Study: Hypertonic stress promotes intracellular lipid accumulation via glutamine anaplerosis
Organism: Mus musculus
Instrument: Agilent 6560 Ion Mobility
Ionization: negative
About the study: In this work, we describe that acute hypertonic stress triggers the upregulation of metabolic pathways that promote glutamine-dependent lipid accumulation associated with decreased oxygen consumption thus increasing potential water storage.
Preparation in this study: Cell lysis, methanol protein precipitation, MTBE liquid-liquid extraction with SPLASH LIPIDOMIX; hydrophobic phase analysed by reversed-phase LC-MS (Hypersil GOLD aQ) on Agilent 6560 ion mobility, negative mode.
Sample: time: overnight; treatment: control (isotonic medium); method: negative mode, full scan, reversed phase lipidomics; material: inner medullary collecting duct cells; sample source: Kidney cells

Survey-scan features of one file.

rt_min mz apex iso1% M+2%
13.36 172.9439 9.4e3 - -
13.36 201.6680 9.4e3 - -
13.36 173.1851 9.3e3 - -
13.38 179.2367 1.1e4 - -
13.38 179.4810 1.1e4 - -
13.38 179.7253 8.2e3 - -
13.38 178.9928 7.8e3 - -
13.40 784.5106 2.0e4 44 -
13.40 239.0591 1.2e4 - -
13.40 1493.0856 8.3e3 - -
13.40 185.6136 7.8e3 - -
13.41 1658.1521 1.2e4 104 55
13.41 185.8616 8.3e3 - -
13.43 1561.1526 2.3e4 - -
13.43 635.5961 1.2e4 46 -
13.43 638.5369 1.2e4 48 -
13.43 772.5834 1.1e4 51 -
13.43 800.5648 1.1e4 - -
13.43 1488.1050 8.8e3 42 -
13.45 1676.1723 1.6e4 57 -
13.45 173.0451 1.2e4 - -
13.45 785.5767 9.5e3 - -
13.45 117.0187 8.4e3 - -
13.45 162.9826 8.3e3 - -
13.46 1494.0997 1.4e4 85 -
13.46 827.6225 1.4e4 51 -
13.48 1326.0697 2.2e4 - -
13.50 106.4753 1.1e4 - -
13.50 106.6748 9.5e3 - -
13.51 129.0188 1.0e4 - -
13.51 593.5274 1.0e4 - -
13.53 1102.0481 1.3e4 84 39
13.53 1252.0538 1.1e4 83 -
13.53 1240.0513 7.8e3 82 -
13.55 1390.1245 1.6e4 103 103
13.55 860.7696 1.5e4 66 -
13.55 834.7557 1.3e4 66 -
13.55 624.5209 1.2e4 51 -
13.58 1344.0826 2.1e4 88 58
13.58 1110.0354 1.6e4 77 -
